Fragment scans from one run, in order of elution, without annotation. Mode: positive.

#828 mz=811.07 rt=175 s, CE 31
mz: 634.54, int: 11
mz: 680.85, int: 12
mz: 708.64, int: 21
mz: 774.06, int: 22
mz: 775.19, int: 18
mz: 776.29, int: 23
mz: 777.25, int: 53
mz: 778.16, int: 15
mz: 780.23, int: 13
mz: 781.77, int: 20
mz: 783.17, int: 39
mz: 784.32, int: 24
mz: 786.22, int: 63
mz: 787.43, int: 14
mz: 788.46, int: 15
mz: 789.07, int: 100
mz: 789.81, int: 48
mz: 790.93, int: 12
mz: 792.03, int: 43
mz: 793.09, int: 11
mz: 794.04, int: 18
mz: 796.15, int: 24
mz: 797.16, int: 13
mz: 797.80, int: 28
mz: 799.10, int: 47
mz: 800.01, int: 21
mz: 800.65, int: 21
mz: 801.73, int: 18

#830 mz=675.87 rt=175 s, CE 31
mz: 235.19, int: 58
mz: 263.05, int: 49
mz: 264.09, int: 10
mz: 334.23, int: 11
mz: 449.27, int: 13
mz: 483.94, int: 14
mz: 536.19, int: 13
mz: 553.26, int: 13
mz: 559.28, int: 100
mz: 560.20, int: 19
mz: 563.98, int: 12
mz: 578.33, int: 17
mz: 592.39, int: 11
mz: 596.09, int: 71
mz: 600.46, int: 9
mz: 601.31, int: 18
mz: 602.02, int: 18
mz: 605.82, int: 45
mz: 610.08, int: 33
mz: 610.72, int: 16
mz: 641.30, int: 9
mz: 650.93, int: 22
mz: 653.18, int: 10
mz: 659.76, int: 9
mz: 661.86, int: 11
mz: 662.97, int: 11
mz: 664.19, int: 55
mz: 666.86, int: 11

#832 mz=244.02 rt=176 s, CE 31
mz: 198.05, int: 100
mz: 199.01, int: 2
mz: 226.89, int: 8

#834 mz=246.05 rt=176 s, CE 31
mz: 198.00, int: 1
mz: 199.01, int: 8
mz: 200.00, int: 100
mz: 200.99, int: 6
mz: 228.12, int: 2
mz: 228.95, int: 9

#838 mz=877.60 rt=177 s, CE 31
mz: 444.94, int: 10
mz: 495.09, int: 10
mz: 518.10, int: 41
mz: 649.51, int: 18
mz: 665.64, int: 36
mz: 666.70, int: 15
mz: 684.00, int: 12
mz: 693.46, int: 81
mz: 699.19, int: 23
mz: 716.97, int: 42
mz: 720.38, int: 16
mz: 726.44, int: 100
mz: 727.48, int: 11
mz: 758.86, int: 12
mz: 782.59, int: 11
mz: 783.64, int: 14
mz: 791.56, int: 65
mz: 792.42, int: 26
mz: 802.07, int: 11
mz: 819.30, int: 10
mz: 824.76, int: 26
mz: 830.91, int: 63
mz: 832.28, int: 22
mz: 833.09, int: 36
mz: 840.83, int: 39
mz: 852.64, int: 24
mz: 863.05, int: 12
mz: 863.83, int: 14

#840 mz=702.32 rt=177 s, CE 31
mz: 296.38, int: 3
mz: 414.16, int: 4
mz: 444.47, int: 3
mz: 495.31, int: 4
mz: 513.32, int: 5
mz: 518.09, int: 10
mz: 519.02, int: 3
mz: 567.66, int: 3
mz: 592.34, int: 3
mz: 599.93, int: 8
mz: 625.34, int: 3
mz: 631.33, int: 6
mz: 641.80, int: 5
mz: 644.22, int: 7
mz: 649.61, int: 8
mz: 657.17, int: 6
mz: 661.44, int: 9
mz: 664.46, int: 9
mz: 665.28, int: 100
mz: 666.02, int: 33
mz: 666.70, int: 16
mz: 678.57, int: 5
mz: 682.24, int: 17
mz: 683.14, int: 4
mz: 684.21, int: 16
mz: 685.12, int: 3
mz: 687.23, int: 7
mz: 693.39, int: 8

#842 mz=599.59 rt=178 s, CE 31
mz: 181.11, int: 3
mz: 217.17, int: 9
mz: 245.01, int: 20
mz: 359.23, int: 3
mz: 416.25, int: 6
mz: 449.27, int: 3
mz: 493.12, int: 6
mz: 500.16, int: 3
mz: 518.18, int: 2
mz: 528.07, int: 3
mz: 534.00, int: 8
mz: 538.53, int: 25
mz: 545.30, int: 3
mz: 546.12, int: 5
mz: 561.92, int: 3
mz: 562.64, int: 5
mz: 563.32, int: 6
mz: 564.71, int: 3
mz: 565.93, int: 3
mz: 568.68, int: 100
mz: 570.94, int: 2
mz: 574.24, int: 2
mz: 579.63, int: 3
mz: 580.68, int: 3
mz: 586.13, int: 27
mz: 590.37, int: 38
mz: 591.14, int: 5
mz: 599.51, int: 2

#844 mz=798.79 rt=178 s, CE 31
mz: 416.10, int: 14
mz: 518.20, int: 14
mz: 546.23, int: 19
mz: 550.06, int: 20
mz: 563.22, int: 19
mz: 605.25, int: 15
mz: 606.52, int: 15
mz: 673.28, int: 19
mz: 674.24, int: 30
mz: 675.30, int: 14
mz: 691.28, int: 23
mz: 705.86, int: 13
mz: 711.42, int: 27
mz: 712.30, int: 13
mz: 717.47, int: 82
mz: 739.23, int: 32
mz: 747.29, int: 22
mz: 748.42, int: 14
mz: 752.97, int: 39
mz: 754.46, int: 40
mz: 755.19, int: 15
mz: 760.40, int: 51
mz: 772.33, int: 15
mz: 774.82, int: 17
mz: 778.06, int: 14
mz: 784.19, int: 15
mz: 786.72, int: 81
mz: 787.59, int: 100

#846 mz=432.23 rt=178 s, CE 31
mz: 415.22, int: 100

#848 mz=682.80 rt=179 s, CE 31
mz: 235.18, int: 45
mz: 236.19, int: 8
mz: 263.23, int: 45
mz: 334.15, int: 8
mz: 449.35, int: 14
mz: 493.16, int: 15
mz: 549.98, int: 16
mz: 560.22, int: 6
mz: 562.35, int: 15
mz: 563.31, int: 6
mz: 568.62, int: 100
mz: 569.42, int: 7
mz: 578.35, int: 10
mz: 599.42, int: 12
mz: 605.29, int: 38
mz: 606.08, int: 32
mz: 608.44, int: 10
mz: 611.27, int: 16
mz: 612.14, int: 14
mz: 612.86, int: 19
mz: 617.19, int: 57
mz: 641.67, int: 6
mz: 660.13, int: 23
mz: 660.86, int: 14
mz: 666.63, int: 9
mz: 667.66, int: 6
mz: 673.49, int: 32
mz: 674.25, int: 7

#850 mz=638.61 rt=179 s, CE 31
mz: 245.10, int: 8
mz: 286.25, int: 6
mz: 415.17, int: 5
mz: 430.19, int: 9
mz: 488.57, int: 18
mz: 512.27, int: 6
mz: 529.22, int: 12
mz: 557.92, int: 19
mz: 564.02, int: 100
mz: 565.34, int: 4
mz: 569.14, int: 21
mz: 586.34, int: 5
mz: 587.27, int: 7
mz: 591.47, int: 30
mz: 594.44, int: 5
mz: 595.95, int: 35
mz: 599.37, int: 4
mz: 600.78, int: 64
mz: 601.52, int: 16
mz: 604.28, int: 7
mz: 606.59, int: 26
mz: 608.91, int: 7
mz: 609.69, int: 4
mz: 613.69, int: 11
mz: 614.48, int: 5
mz: 625.12, int: 7
mz: 629.03, int: 5
mz: 629.68, int: 16

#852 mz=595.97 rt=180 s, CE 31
mz: 217.05, int: 9
mz: 245.02, int: 16
mz: 246.08, int: 2
mz: 319.10, int: 2
mz: 341.05, int: 2
mz: 398.22, int: 2
mz: 416.19, int: 5
mz: 417.25, int: 2
mz: 488.52, int: 5
mz: 500.30, int: 3
mz: 518.22, int: 2
mz: 526.27, int: 2
mz: 528.20, int: 4
mz: 530.59, int: 6
mz: 531.43, int: 3
mz: 534.87, int: 25
mz: 543.15, int: 3
mz: 545.21, int: 2
mz: 546.13, int: 3
mz: 557.90, int: 10
mz: 562.40, int: 3
mz: 563.22, int: 13
mz: 564.07, int: 100
mz: 577.33, int: 3
mz: 578.50, int: 4
mz: 582.40, int: 16
mz: 583.22, int: 15
mz: 586.96, int: 40

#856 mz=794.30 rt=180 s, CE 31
mz: 416.14, int: 11
mz: 542.90, int: 14
mz: 543.61, int: 10
mz: 546.11, int: 11
mz: 563.11, int: 16
mz: 599.67, int: 15
mz: 601.08, int: 8
mz: 655.44, int: 8
mz: 668.13, int: 11
mz: 668.92, int: 8
mz: 673.27, int: 9
mz: 674.28, int: 32
mz: 691.23, int: 18
mz: 692.25, int: 11
mz: 706.82, int: 17
mz: 712.85, int: 51
mz: 732.18, int: 20
mz: 742.58, int: 15
mz: 744.17, int: 9
mz: 748.38, int: 29
mz: 750.16, int: 31
mz: 755.74, int: 41
mz: 759.17, int: 9
mz: 767.78, int: 16
mz: 776.33, int: 10
mz: 777.28, int: 12
mz: 782.35, int: 100
mz: 783.32, int: 17

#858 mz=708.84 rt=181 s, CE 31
mz: 220.26, int: 12
mz: 237.13, int: 57
mz: 238.19, int: 9
mz: 269.30, int: 9
mz: 336.22, int: 47
mz: 465.26, int: 18
mz: 477.26, int: 9
mz: 495.25, int: 100
mz: 496.41, int: 29
mz: 552.33, int: 8
mz: 578.39, int: 29
mz: 594.36, int: 17
mz: 595.56, int: 9
mz: 600.71, int: 11
mz: 608.90, int: 9
mz: 655.53, int: 8
mz: 659.00, int: 43
mz: 659.90, int: 10
mz: 661.28, int: 7
mz: 665.19, int: 61
mz: 670.77, int: 22
mz: 675.57, int: 82
mz: 676.45, int: 15
mz: 679.36, int: 20
mz: 680.41, int: 11
mz: 692.01, int: 10
mz: 693.10, int: 21
mz: 696.98, int: 38

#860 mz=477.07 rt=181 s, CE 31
mz: 217.04, int: 2
mz: 245.09, int: 7
mz: 259.41, int: 4
mz: 268.25, int: 8
mz: 281.98, int: 3
mz: 282.70, int: 2
mz: 290.76, int: 3
mz: 323.53, int: 2
mz: 329.04, int: 4
mz: 332.08, int: 3
mz: 336.99, int: 2
mz: 337.70, int: 20
mz: 346.24, int: 56
mz: 347.34, int: 2
mz: 350.25, int: 2
mz: 359.20, int: 2
mz: 416.06, int: 7
mz: 417.13, int: 3
mz: 423.27, int: 100
mz: 427.08, int: 2
mz: 447.20, int: 2
mz: 449.33, int: 3
mz: 450.82, int: 7
mz: 451.46, int: 3
mz: 455.31, int: 6
mz: 456.05, int: 2
mz: 461.42, int: 3
mz: 466.25, int: 7

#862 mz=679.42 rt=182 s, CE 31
mz: 235.14, int: 56
mz: 236.02, int: 7
mz: 263.05, int: 47
mz: 334.21, int: 13
mz: 430.53, int: 5
mz: 449.31, int: 9
mz: 488.38, int: 10
mz: 543.00, int: 10
mz: 557.91, int: 16
mz: 564.00, int: 100
mz: 567.44, int: 7
mz: 578.30, int: 15
mz: 599.51, int: 7
mz: 600.79, int: 57
mz: 601.72, int: 16
mz: 604.50, int: 6
mz: 606.63, int: 23
mz: 609.29, int: 34
mz: 613.34, int: 15
mz: 613.96, int: 38
mz: 634.16, int: 6
mz: 638.16, int: 8
mz: 644.87, int: 17
mz: 655.30, int: 16
mz: 656.03, int: 6
mz: 667.35, int: 14
mz: 668.75, int: 29
mz: 669.74, int: 15

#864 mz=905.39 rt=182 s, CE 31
mz: 449.29, int: 7
mz: 542.98, int: 10
mz: 599.56, int: 8
mz: 675.00, int: 7
mz: 732.24, int: 24
mz: 733.30, int: 7
mz: 755.65, int: 6
mz: 788.19, int: 7
mz: 793.93, int: 12
mz: 806.27, int: 7
mz: 812.04, int: 47
mz: 817.49, int: 38
mz: 818.11, int: 67
mz: 823.36, int: 10
mz: 836.17, int: 28
mz: 837.11, int: 12
mz: 845.05, int: 77
mz: 845.81, int: 100
mz: 853.38, int: 12
mz: 854.33, int: 7
mz: 859.33, int: 46
mz: 860.45, int: 15
mz: 879.24, int: 9
mz: 884.33, int: 7
mz: 891.34, int: 13
mz: 892.07, int: 10
mz: 893.43, int: 53
mz: 894.14, int: 15

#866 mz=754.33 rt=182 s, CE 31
mz: 278.08, int: 6
mz: 315.19, int: 5
mz: 377.32, int: 10
mz: 450.31, int: 5
mz: 460.12, int: 9
mz: 478.26, int: 17
mz: 542.21, int: 10
mz: 558.85, int: 13
mz: 559.50, int: 100
mz: 577.18, int: 25
mz: 596.16, int: 15
mz: 601.90, int: 11
mz: 630.27, int: 8
mz: 631.29, int: 6
mz: 648.25, int: 13
mz: 650.76, int: 8
mz: 670.07, int: 32
mz: 699.94, int: 15
mz: 704.23, int: 84
mz: 705.16, int: 6
mz: 707.87, int: 30
mz: 708.72, int: 22
mz: 731.74, int: 5
mz: 738.63, int: 10
mz: 739.41, int: 15
mz: 740.56, int: 7
mz: 741.37, int: 16
mz: 744.93, int: 8

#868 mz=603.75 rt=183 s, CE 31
mz: 201.05, int: 5
mz: 324.75, int: 2
mz: 377.21, int: 3
mz: 419.83, int: 3
mz: 423.31, int: 3
mz: 430.28, int: 3
mz: 446.97, int: 5
mz: 449.51, int: 2
mz: 451.57, int: 4
mz: 478.22, int: 6
mz: 488.61, int: 7
mz: 502.80, int: 4
mz: 518.24, int: 4
mz: 531.24, int: 10
mz: 532.15, int: 8
mz: 550.49, int: 4
mz: 559.53, int: 100
mz: 563.69, int: 8
mz: 570.87, int: 3
mz: 577.09, int: 14
mz: 578.31, int: 3
mz: 583.36, int: 7
mz: 583.99, int: 4
mz: 588.18, int: 24
mz: 590.14, int: 32
mz: 591.17, int: 5
mz: 592.65, int: 16
mz: 596.03, int: 14

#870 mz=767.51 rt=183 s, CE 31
mz: 511.95, int: 16
mz: 520.94, int: 31
mz: 556.45, int: 16
mz: 561.54, int: 16
mz: 570.53, int: 42
mz: 597.04, int: 12
mz: 606.39, int: 11
mz: 644.48, int: 31
mz: 645.08, int: 38
mz: 656.21, int: 12
mz: 663.25, int: 17
mz: 663.93, int: 13
mz: 664.54, int: 12
mz: 670.05, int: 12
mz: 674.19, int: 34
mz: 681.61, int: 34
mz: 687.17, int: 21
mz: 687.81, int: 12
mz: 698.95, int: 22
mz: 719.10, int: 17
mz: 728.01, int: 28
mz: 736.16, int: 19
mz: 736.90, int: 33
mz: 745.40, int: 10
mz: 752.52, int: 10
mz: 755.42, int: 100
mz: 756.36, int: 70
mz: 757.24, int: 10

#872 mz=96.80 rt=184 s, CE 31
mz: 55.06, int: 54
mz: 67.07, int: 5
mz: 69.13, int: 73
mz: 70.13, int: 1
mz: 79.15, int: 100
mz: 97.11, int: 5

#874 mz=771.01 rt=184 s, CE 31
mz: 414.12, int: 2
mz: 452.31, int: 4
mz: 453.19, int: 2
mz: 513.27, int: 3
mz: 600.08, int: 5
mz: 608.34, int: 10
mz: 609.32, int: 4
mz: 649.29, int: 4
mz: 649.91, int: 4
mz: 664.61, int: 4
mz: 684.04, int: 6
mz: 687.52, int: 3
mz: 693.49, int: 45
mz: 694.87, int: 2
mz: 699.11, int: 6
mz: 711.11, int: 2
mz: 716.70, int: 11
mz: 717.38, int: 20
mz: 718.44, int: 2
mz: 720.26, int: 7
mz: 720.95, int: 4
mz: 724.38, int: 11
mz: 725.84, int: 9
mz: 726.54, int: 100
mz: 746.11, int: 7
mz: 748.49, int: 2
mz: 750.08, int: 2
mz: 759.47, int: 3

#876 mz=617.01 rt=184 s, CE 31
mz: 267.20, int: 1
mz: 296.06, int: 2
mz: 304.85, int: 100
mz: 305.77, int: 3
mz: 354.31, int: 3
mz: 378.30, int: 1
mz: 394.32, int: 4
mz: 395.38, int: 8
mz: 396.21, int: 2
mz: 412.29, int: 3
mz: 453.31, int: 4
mz: 454.33, int: 3
mz: 471.18, int: 1
mz: 511.25, int: 4
mz: 542.70, int: 2
mz: 561.69, int: 2
mz: 569.30, int: 12
mz: 586.94, int: 3
mz: 587.65, int: 1
mz: 590.35, int: 4
mz: 591.32, int: 3
mz: 592.31, int: 3
mz: 594.08, int: 8
mz: 599.45, int: 2
mz: 603.63, int: 2
mz: 604.74, int: 3
mz: 608.35, int: 72
mz: 609.39, int: 12

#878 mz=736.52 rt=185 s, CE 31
mz: 377.23, int: 45
mz: 378.29, int: 15
mz: 431.14, int: 20
mz: 448.28, int: 23
mz: 459.21, int: 17
mz: 476.20, int: 39
mz: 530.19, int: 15
mz: 547.25, int: 23
mz: 562.77, int: 19
mz: 568.77, int: 100
mz: 605.18, int: 24
mz: 605.81, int: 21
mz: 611.19, int: 17
mz: 660.87, int: 15
mz: 674.71, int: 20
mz: 678.31, int: 25
mz: 679.31, int: 46
mz: 680.11, int: 18
mz: 682.57, int: 70
mz: 683.21, int: 38
mz: 711.25, int: 21
mz: 711.96, int: 18
mz: 712.99, int: 20
mz: 717.43, int: 83
mz: 718.22, int: 14
mz: 722.97, int: 28
mz: 724.12, int: 17
mz: 726.87, int: 13

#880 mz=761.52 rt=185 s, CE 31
mz: 315.30, int: 10
mz: 377.26, int: 7
mz: 460.21, int: 7
mz: 478.18, int: 16
mz: 542.29, int: 7
mz: 559.15, int: 19
mz: 560.15, int: 18
mz: 563.48, int: 7
mz: 568.72, int: 55
mz: 577.32, int: 17
mz: 578.27, int: 8
mz: 605.60, int: 17
mz: 606.43, int: 7
mz: 611.21, int: 10
mz: 630.21, int: 12
mz: 648.24, int: 10
mz: 660.24, int: 7
mz: 674.76, int: 6
mz: 679.45, int: 41
mz: 707.02, int: 14
mz: 711.30, int: 100
mz: 712.36, int: 12
mz: 717.26, int: 33
mz: 718.04, int: 16
mz: 745.49, int: 6
mz: 747.41, int: 10
mz: 748.60, int: 24
mz: 749.57, int: 7

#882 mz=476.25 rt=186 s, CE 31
mz: 459.17, int: 100

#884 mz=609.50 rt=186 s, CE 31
mz: 201.12, int: 7
mz: 426.80, int: 5
mz: 478.21, int: 8
mz: 493.12, int: 6
mz: 495.63, int: 12
mz: 509.77, int: 6
mz: 532.32, int: 10
mz: 534.33, int: 6
mz: 538.44, int: 20
mz: 549.82, int: 5
mz: 559.28, int: 11
mz: 560.22, int: 9
mz: 564.13, int: 6
mz: 565.49, int: 5
mz: 566.30, int: 14
mz: 568.72, int: 100
mz: 570.11, int: 7
mz: 570.92, int: 7
mz: 577.23, int: 17
mz: 578.30, int: 6
mz: 589.15, int: 5
mz: 590.60, int: 5
mz: 593.30, int: 5
mz: 594.61, int: 5
mz: 595.26, int: 28
mz: 597.48, int: 7
mz: 599.49, int: 43
mz: 600.58, int: 8

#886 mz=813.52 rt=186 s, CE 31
mz: 389.85, int: 5
mz: 537.33, int: 3
mz: 600.00, int: 4
mz: 631.33, int: 2
mz: 649.62, int: 6
mz: 684.05, int: 4
mz: 687.51, int: 4
mz: 689.45, int: 3
mz: 692.85, int: 3
mz: 693.46, int: 45
mz: 698.85, int: 6
mz: 699.66, int: 2
mz: 711.14, int: 2
mz: 717.16, int: 32
mz: 720.57, int: 11
mz: 725.91, int: 13
mz: 726.55, int: 100
mz: 727.92, int: 4
mz: 729.36, int: 3
mz: 766.00, int: 3
mz: 766.83, int: 15
mz: 778.44, int: 20
mz: 779.45, int: 9
mz: 780.38, int: 3
mz: 783.39, int: 3
mz: 786.23, int: 3
mz: 788.56, int: 5
mz: 791.34, int: 47

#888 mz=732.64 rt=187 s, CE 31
mz: 214.18, int: 15
mz: 377.22, int: 70
mz: 378.19, int: 14
mz: 431.27, int: 31
mz: 448.20, int: 31
mz: 459.17, int: 15
mz: 476.17, int: 41
mz: 530.22, int: 13
mz: 547.02, int: 22
mz: 563.84, int: 81
mz: 564.61, int: 23
mz: 600.84, int: 39
mz: 606.74, int: 35
mz: 607.44, int: 15
mz: 655.53, int: 22
mz: 656.26, int: 37
mz: 657.05, int: 27
mz: 662.14, int: 17
mz: 674.12, int: 14
mz: 674.77, int: 71
mz: 675.52, int: 20
mz: 679.35, int: 100
mz: 706.66, int: 17
mz: 707.61, int: 18
mz: 712.66, int: 70
mz: 713.37, int: 45
mz: 719.03, int: 17
mz: 721.47, int: 15

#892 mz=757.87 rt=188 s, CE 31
mz: 315.09, int: 7
mz: 377.31, int: 12
mz: 460.14, int: 9
mz: 461.30, int: 10
mz: 478.20, int: 26
mz: 542.27, int: 9
mz: 543.04, int: 7
mz: 559.21, int: 38
mz: 560.33, int: 24
mz: 563.97, int: 77
mz: 577.16, int: 18
mz: 600.82, int: 23
mz: 606.55, int: 13
mz: 630.23, int: 13
mz: 631.37, int: 9
mz: 648.33, int: 16
mz: 655.60, int: 12
mz: 668.62, int: 8
mz: 674.61, int: 36
mz: 675.38, int: 15
mz: 703.36, int: 28
mz: 707.78, int: 100
mz: 708.65, int: 18
mz: 712.86, int: 65
mz: 742.32, int: 19
mz: 743.79, int: 15
mz: 744.48, int: 12
mz: 745.11, int: 16

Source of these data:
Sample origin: Rattus norvegicus
Acquired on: Thermo Q Exactive Orbitrap
Study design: Study of cerebral metabolite pools in rat brain after acute cocaine injection and after withdrawal following repeated cocaine, compared with controls.
Material: brain tissue
Method: positive mode, reversed phase C18-PFP
This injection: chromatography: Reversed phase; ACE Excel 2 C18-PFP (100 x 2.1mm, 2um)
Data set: Cocaine administration and withdrawal
Accession: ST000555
